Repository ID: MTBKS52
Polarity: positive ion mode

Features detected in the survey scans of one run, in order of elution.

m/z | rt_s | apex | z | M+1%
698.653 | 972 | 3.2e1 | - | -
613.633 | 972 | 1.3e1 | - | -
607.587 | 972 | 6.7e1 | - | -
579.551 | 972 | 5.6e1 | - | -
623.624 | 972 | 4.5e1 | - | -
532.476 | 972 | 4.2e1 | - | -
671.615 | 972 | 3.4e1 | - | -
362.924 | 972 | 3.3e1 | - | -
413.269 | 972 | 3.3e1 | - | -
726.678 | 972 | 2.6e1 | - | -
492.441 | 972 | 2.2e1 | - | -
469.916 | 972 | 1.9e1 | - | -
472.476 | 972 | 1.8e1 | - | -
802.798 | 972 | 1.7e1 | - | -
540.536 | 973 | 6.6e1 | - | -
690.667 | 973 | 6.5e1 | 1 | 51
565.535 | 973 | 5.1e1 | - | -
637.635 | 973 | 5.1e1 | - | -
338.334 | 973 | 4.4e1 | - | -
598.606 | 973 | 4.4e1 | - | -
700.665 | 973 | 4.4e1 | - | -
572.510 | 973 | 4.0e1 | - | -
657.612 | 973 | 3.2e1 | - | -
714.684 | 973 | 3.2e1 | - | -
103.958 | 973 | 2.5e1 | - | -
647.427 | 973 | 9.1e0 | - | -
526.521 | 973 | 6.0e1 | - | -
621.596 | 973 | 6.0e1 | - | -
692.695 | 973 | 5.5e1 | - | -
635.614 | 973 | 5.2e1 | - | -
656.600 | 973 | 5.1e1 | - | -
498.896 | 973 | 2.9e1 | - | -
746.735 | 973 | 2.3e1 | - | -
383.283 | 973 | 2.1e1 | - | -
727.659 | 973 | 1.9e1 | - | -
145.951 | 973 | 1.7e1 | - | -
490.434 | 973 | 1.7e1 | - | -
551.524 | 974 | 5.5e1 | - | -
430.910 | 974 | 5.4e1 | - | -
617.564 | 974 | 5.1e1 | - | -
631.588 | 974 | 4.1e1 | - | -
643.587 | 974 | 4.1e1 | - | -
716.706 | 974 | 3.4e1 | - | -
703.686 | 974 | 3.1e1 | - | -
514.527 | 974 | 2.9e1 | - | -
468.455 | 974 | 1.8e1 | - | -
341.260 | 974 | 1.7e1 | - | -
560.503 | 974 | 6.0e1 | - | -
600.551 | 974 | 4.3e1 | - | -
265.961 | 974 | 4.3e1 | - | -
357.250 | 974 | 1.5e1 | - | -
647.617 | 975 | 5.7e1 | - | -
688.660 | 975 | 5.5e1 | - | -
565.547 | 975 | 5.1e1 | - | -
537.523 | 975 | 3.8e1 | - | -
611.630 | 975 | 3.5e1 | - | -
140.992 | 975 | 2.4e1 | - | -
678.675 | 975 | 6.7e1 | 1 | 58
577.533 | 975 | 4.6e1 | - | -
698.634 | 975 | 3.3e1 | - | -
587.516 | 975 | 3.1e1 | - | -
507.465 | 975 | 1.9e1 | - | -
143.960 | 976 | 3.9e1 | - | -
570.460 | 976 | 2.1e1 | - | -
524.835 | 976 | 1.5e1 | - | -
512.512 | 976 | 5.7e1 | - | -
663.655 | 976 | 4.7e1 | - | -
570.569 | 976 | 4.4e1 | - | -
407.329 | 976 | 2.1e1 | - | -
111.521 | 976 | 1.5e1 | - | -
493.449 | 976 | 1.2e1 | - | -
217.100 | 976 | 1.2e1 | - | -
430.907 | 977 | 5.6e1 | - | -
633.600 | 977 | 5.0e1 | - | -
686.648 | 977 | 4.9e1 | - | -
575.523 | 977 | 4.7e1 | - | -
631.576 | 977 | 4.6e1 | - | -
706.693 | 977 | 3.5e1 | - | -
103.951 | 977 | 2.5e1 | - | -
611.498 | 977 | 1.2e1 | - | -
635.623 | 977 | 4.8e1 | - | -
705.678 | 977 | 2.6e1 | - | -
385.289 | 977 | 2.0e1 | - | -
313.234 | 977 | 1.9e1 | - | -
449.351 | 977 | 1.5e1 | - | -
676.658 | 978 | 6.8e1 | - | -
560.510 | 978 | 5.6e1 | - | -
637.621 | 978 | 5.4e1 | - | -
508.479 | 978 | 4.6e1 | - | -
718.705 | 978 | 3.9e1 | - | -
714.670 | 978 | 3.5e1 | - | -
139.986 | 978 | 3.4e1 | - | -
559.487 | 978 | 2.3e1 | - | -
699.652 | 978 | 2.1e1 | - | -
681.677 | 978 | 2.1e1 | - | -
796.800 | 978 | 1.3e1 | - | -
182.956 | 978 | 8.1e0 | - | -
658.616 | 978 | 5.8e1 | - | -
158.962 | 978 | 5.7e1 | - | -
518.465 | 978 | 3.0e1 | - | -
709.656 | 978 | 2.5e1 | - | -
479.432 | 978 | 1.1e1 | - | -
569.577 | 979 | 4.3e1 | - | -
546.485 | 979 | 4.2e1 | - | -
716.688 | 979 | 3.5e1 | - | -
530.454 | 979 | 2.2e1 | - | -
756.724 | 979 | 1.9e1 | - | -
754.718 | 979 | 1.6e1 | - | -
482.455 | 979 | 3.7e1 | - | -
141.960 | 979 | 3.1e1 | - | -
399.298 | 979 | 2.1e1 | - | -
393.288 | 979 | 1.6e1 | - | -
761.747 | 979 | 1.2e1 | - | -
645.602 | 980 | 5.2e1 | - | -
563.525 | 980 | 5.1e1 | - | -
625.638 | 980 | 4.3e1 | - | -
615.544 | 980 | 3.2e1 | - | -
495.468 | 980 | 2.6e1 | - | -
652.656 | 980 | 6.1e1 | - | -
534.493 | 980 | 5.9e1 | - | -
583.592 | 980 | 4.7e1 | - | -
704.691 | 980 | 4.5e1 | - | -
643.578 | 980 | 3.9e1 | - | -
506.466 | 980 | 3.5e1 | - | -
498.898 | 980 | 3.3e1 | - | -
143.956 | 980 | 2.7e1 | - | -
701.646 | 980 | 2.4e1 | - | -
527.522 | 980 | 2.2e1 | - | -
171.146 | 980 | 1.1e1 | - | -
595.589 | 981 | 6.1e1 | - | -
614.559 | 981 | 5.5e1 | - | -
661.628 | 981 | 4.6e1 | - | -
670.621 | 981 | 4.5e1 | - | -
651.650 | 981 | 4.4e1 | - | -
573.510 | 981 | 3.2e1 | - | -
511.494 | 981 | 2.5e1 | - | -
472.489 | 981 | 1.9e1 | - | -
111.517 | 981 | 1.7e1 | - | -
503.420 | 981 | 1.5e1 | - | -
406.328 | 981 | 6.9e1 | - | -
494.458 | 981 | 3.6e1 | - | -
702.861 | 981 | 2.4e1 | - | -
581.570 | 982 | 6.6e1 | - | -
553.546 | 982 | 4.8e1 | - | -
362.923 | 982 | 4.4e1 | - | -
497.479 | 982 | 2.3e1 | - | -
393.302 | 982 | 2.1e1 | - | -
770.808 | 982 | 1.9e1 | - | -
112.519 | 982 | 1.2e1 | - | -
660.626 | 982 | 7.0e1 | - | -
676.663 | 982 | 6.5e1 | - | -
577.534 | 982 | 5.0e1 | - | -
666.655 | 982 | 4.4e1 | - | -
520.486 | 982 | 3.8e1 | - | -
468.442 | 982 | 2.3e1 | - | -
341.256 | 982 | 2.0e1 | - | -
673.886 | 982 | 1.1e1 | - | -
678.677 | 983 | 6.2e1 | - | -
609.606 | 983 | 5.0e1 | - | -
598.617 | 983 | 3.1e1 | - | -
740.703 | 983 | 2.2e1 | - | -
515.512 | 983 | 1.5e1 | - | -
185.117 | 983 | 1.1e1 | - | -
574.521 | 983 | 6.4e1 | - | -
614.550 | 983 | 5.7e1 | - | -
539.528 | 983 | 4.8e1 | - | -
523.482 | 983 | 3.5e1 | - | -
521.474 | 983 | 3.4e1 | - | -
584.480 | 983 | 2.5e1 | - | -
499.504 | 983 | 1.5e1 | - | -
672.630 | 984 | 5.8e1 | - | -
565.542 | 984 | 5.5e1 | - | -
635.612 | 984 | 5.3e1 | - | -
684.641 | 984 | 3.7e1 | - | -
338.334 | 984 | 3.6e1 | - | -
696.630 | 984 | 3.6e1 | - | -
558.490 | 984 | 3.2e1 | - | -
691.673 | 984 | 2.9e1 | - | -
143.065 | 984 | 2.7e1 | - | -
102.091 | 984 | 1.8e1 | - | -
326.874 | 984 | 1.6e1 | - | -
763.502 | 984 | 1.3e1 | - | -
663.643 | 984 | 5.1e1 | - | -
586.530 | 984 | 4.9e1 | - | -
708.680 | 984 | 4.2e1 | - | -
694.702 | 984 | 3.3e1 | - | -
598.507 | 984 | 2.9e1 | - | -
511.504 | 984 | 2.6e1 | - | -
355.270 | 984 | 2.0e1 | - | -
579.549 | 985 | 6.4e1 | - | -
526.521 | 985 | 6.3e1 | - | -
605.572 | 985 | 6.2e1 | - | -
637.619 | 985 | 5.4e1 | - | -
686.656 | 985 | 5.0e1 | - | -
508.478 | 985 | 4.9e1 | - | -
600.542 | 985 | 4.7e1 | - | -
587.522 | 985 | 3.3e1 | - | -
484.481 | 985 | 3.2e1 | - | -
487.361 | 985 | 2.7e1 | - | -
143.958 | 985 | 2.4e1 | - | -
603.552 | 985 | 4.6e1 | - | -
597.612 | 985 | 3.8e1 | - | -
514.528 | 985 | 3.3e1 | - | -
313.240 | 985 | 2.7e1 | - | -
649.631 | 986 | 4.7e1 | - | -
413.264 | 986 | 4.7e1 | - | -
675.639 | 986 | 4.3e1 | - | -
673.618 | 986 | 3.7e1 | - | -
313.226 | 986 | 2.2e1 | - | -
557.481 | 986 | 1.7e1 | - | -
628.569 | 986 | 5.8e1 | - | -
714.682 | 986 | 3.6e1 | - | -
698.642 | 986 | 3.1e1 | - | -
837.572 | 986 | 2.7e1 | - | -
783.742 | 986 | 1.7e1 | - | -
664.657 | 987 | 7.0e1 | - | -
498.495 | 987 | 4.5e1 | - | -
575.517 | 987 | 3.2e1 | - | -
809.827 | 987 | 1.5e1 | - | -
505.456 | 987 | 1.4e1 | - | -
609.597 | 987 | 6.3e1 | - | -
587.512 | 987 | 3.4e1 | - | -
684.617 | 987 | 3.1e1 | - | -
129.986 | 987 | 2.8e1 | - | -
794.549 | 987 | 2.1e1 | - | -
510.491 | 988 | 5.7e1 | - | -
642.586 | 988 | 5.2e1 | - | -
494.460 | 988 | 3.2e1 | - | -
139.989 | 988 | 2.2e1 | - | -
599.625 | 988 | 1.3e1 | - | -
265.958 | 988 | 5.8e1 | - | -
522.493 | 988 | 5.8e1 | - | -
690.670 | 988 | 5.7e1 | - | -
680.679 | 988 | 5.7e1 | - | -
659.611 | 988 | 4.7e1 | - | -
560.514 | 988 | 4.4e1 | - | -
589.539 | 988 | 4.4e1 | - | -
746.735 | 988 | 2.5e1 | - | -
559.381 | 988 | 1.4e1 | - | -
607.583 | 989 | 6.9e1 | - | -
692.682 | 989 | 5.3e1 | - | -
561.507 | 989 | 4.2e1 | - | -
627.543 | 989 | 3.7e1 | - | -
671.615 | 989 | 3.5e1 | - | -
754.712 | 989 | 2.0e1 | - | -
497.473 | 989 | 1.9e1 | - | -
557.580 | 989 | 1.8e1 | - | -
522.488 | 989 | 5.6e1 | - | -
577.542 | 989 | 4.8e1 | - | -
706.679 | 989 | 3.3e1 | - | -
549.514 | 989 | 3.3e1 | - | -
756.721 | 989 | 1.6e1 | - | -
678.671 | 990 | 5.6e1 | - | -
677.661 | 990 | 4.5e1 | - | -
643.575 | 990 | 4.4e1 | - | -
684.632 | 990 | 3.3e1 | - | -
559.497 | 990 | 3.1e1 | - | -
530.449 | 990 | 2.5e1 | - | -
724.671 | 990 | 2.3e1 | - | -
674.645 | 991 | 6.6e1 | - | -
588.531 | 991 | 6.0e1 | - | -
265.963 | 991 | 5.8e1 | - | -
633.605 | 991 | 5.4e1 | - | -
525.516 | 991 | 4.1e1 | - | -
643.563 | 991 | 3.8e1 | - | -
498.893 | 991 | 3.4e1 | - | -
482.462 | 991 | 2.6e1 | - | -
685.417 | 991 | 2.1e1 | - | -
906.796 | 991 | 1.9e1 | - | -
527.535 | 991 | 2.5e1 | - | -
748.730 | 991 | 2.3e1 | - | -
357.257 | 991 | 1.5e1 | - | -
616.567 | 992 | 6.6e1 | - | -
556.564 | 992 | 5.7e1 | - | -
560.507 | 992 | 4.9e1 | - | -
642.571 | 992 | 4.5e1 | - | -
615.542 | 992 | 4.4e1 | - | -
726.671 | 992 | 2.6e1 | - | -
427.301 | 992 | 2.1e1 | - | -
490.440 | 992 | 1.8e1 | - | -
1215.735 | 992 | 1.5e1 | - | -
729.593 | 992 | 8.4e0 | - | -
690.683 | 992 | 5.4e1 | - | -
661.624 | 992 | 5.3e1 | - | -
645.606 | 992 | 4.7e1 | - | -
702.664 | 992 | 4.6e1 | - | -
572.521 | 992 | 4.5e1 | - | -
705.513 | 992 | 3.5e1 | - | -
511.497 | 992 | 2.7e1 | - | -
639.660 | 992 | 2.6e1 | - | -
1199.750 | 992 | 2.5e1 | - | -
571.599 | 992 | 1.3e1 | - | -
485.480 | 992 | 1.0e1 | - | -
649.628 | 993 | 6.0e1 | - | -
600.538 | 993 | 4.8e1 | - | -
526.530 | 993 | 4.7e1 | - | -
702.852 | 993 | 3.2e1 | - | -
469.909 | 993 | 2.4e1 | - | -
413.270 | 993 | 4.7e1 | 1 | 40
677.644 | 993 | 4.4e1 | - | -
770.826 | 993 | 3.9e1 | - | -
542.549 | 993 | 3.8e1 | - | -
639.647 | 993 | 3.6e1 | - | -
506.460 | 993 | 3.1e1 | - | -
129.985 | 993 | 2.7e1 | - | -
393.303 | 993 | 2.0e1 | - | -
557.583 | 993 | 1.7e1 | - | -
686.444 | 993 | 1.7e1 | - | -
362.923 | 994 | 4.5e1 | - | -
527.525 | 994 | 2.9e1 | - | -
744.718 | 994 | 2.7e1 | - | -
338.332 | 994 | 2.6e1 | - | -
383.285 | 994 | 2.0e1 | - | -
673.871 | 994 | 1.8e1 | - | -
672.620 | 994 | 6.0e1 | - | -
656.588 | 994 | 5.9e1 | - | -
624.635 | 994 | 5.7e1 | - | -
617.589 | 994 | 3.4e1 | - | -
523.481 | 994 | 3.0e1 | - | -
689.661 | 994 | 3.0e1 | - | -
103.957 | 994 | 2.3e1 | - | -
478.424 | 994 | 1.7e1 | - | -
581.578 | 995 | 5.9e1 | - | -
637.631 | 995 | 5.3e1 | - | -
575.516 | 995 | 3.8e1 | - | -
601.539 | 995 | 3.5e1 | - | -
514.528 | 995 | 2.6e1 | - | -
487.357 | 995 | 2.4e1 | - | -
443.323 | 995 | 2.2e1 | - | -
497.476 | 995 | 1.6e1 | - | -
595.583 | 995 | 5.6e1 | - | -
583.585 | 995 | 5.0e1 | - | -
612.512 | 995 | 4.3e1 | - | -
611.618 | 995 | 3.8e1 | - | -
103.954 | 995 | 3.0e1 | - | -
521.484 | 995 | 2.7e1 | - | -
749.527 | 995 | 1.9e1 | - | -
938.736 | 995 | 1.5e1 | - | -
623.607 | 996 | 5.9e1 | - | -
553.547 | 996 | 4.7e1 | - | -
532.471 | 996 | 4.3e1 | - | -
700.667 | 996 | 3.9e1 | - | -
407.326 | 996 | 2.9e1 | - | -
714.689 | 996 | 2.7e1 | - | -
802.783 | 996 | 2.6e1 | - | -
709.636 | 996 | 1.7e1 | - | -
184.982 | 996 | 1.4e1 | - | -
588.542 | 996 | 6.2e1 | - | -
635.619 | 996 | 5.7e1 | - | -
563.520 | 996 | 5.5e1 | - | -
651.632 | 996 | 4.8e1 | - | -
512.503 | 996 | 4.6e1 | - | -
597.592 | 996 | 4.2e1 | - | -
740.668 | 996 | 2.5e1 | - | -
719.711 | 996 | 1.9e1 | - | -
520.480 | 997 | 5.2e1 | - | -
679.647 | 997 | 4.2e1 | - | -
549.512 | 997 | 4.1e1 | - | -
643.575 | 997 | 3.7e1 | - | -
525.505 | 997 | 3.7e1 | - | -
186.145 | 997 | 2.3e1 | - | -
545.471 | 997 | 2.1e1 | - | -
136.017 | 997 | 1.4e1 | - | -
529.540 | 997 | 1.3e1 | - | -
638.641 | 998 | 6.9e1 | - | -
609.583 | 998 | 6.6e1 | - | -
577.530 | 998 | 4.8e1 | - | -
441.334 | 998 | 3.8e1 | - | -
498.890 | 998 | 3.6e1 | - | -
326.869 | 998 | 1.9e1 | - | -
341.260 | 998 | 1.5e1 | - | -
548.507 | 998 | 6.1e1 | - | -
567.559 | 998 | 6.0e1 | - | -
619.589 | 998 | 5.8e1 | - | -
146.979 | 998 | 4.5e1 | - | -
615.554 | 998 | 4.4e1 | - | -
687.622 | 998 | 4.3e1 | - | -
682.604 | 998 | 2.9e1 | - | -
511.486 | 998 | 2.6e1 | - | -
143.068 | 998 | 2.6e1 | - | -
487.348 | 998 | 1.7e1 | - | -
583.460 | 998 | 1.4e1 | - | -
581.569 | 999 | 6.0e1 | - | -
670.617 | 999 | 5.4e1 | - | -
675.632 | 999 | 4.5e1 | - | -
659.610 | 999 | 4.0e1 | - | -
689.658 | 999 | 3.7e1 | - | -
584.502 | 999 | 3.3e1 | - | -
530.846 | 999 | 1.6e1 | - | -
313.228 | 999 | 1.6e1 | - | -
660.639 | 999 | 6.7e1 | - | -
644.594 | 999 | 6.0e1 | - | -
645.597 | 999 | 4.9e1 | - | -
485.368 | 999 | 3.7e1 | - | -
353.301 | 999 | 3.7e1 | - | -
599.510 | 999 | 3.6e1 | - | -
556.565 | 999 | 3.2e1 | - | -
506.466 | 999 | 2.8e1 | - | -
575.410 | 999 | 2.7e1 | - | -
480.430 | 999 | 2.2e1 | - | -
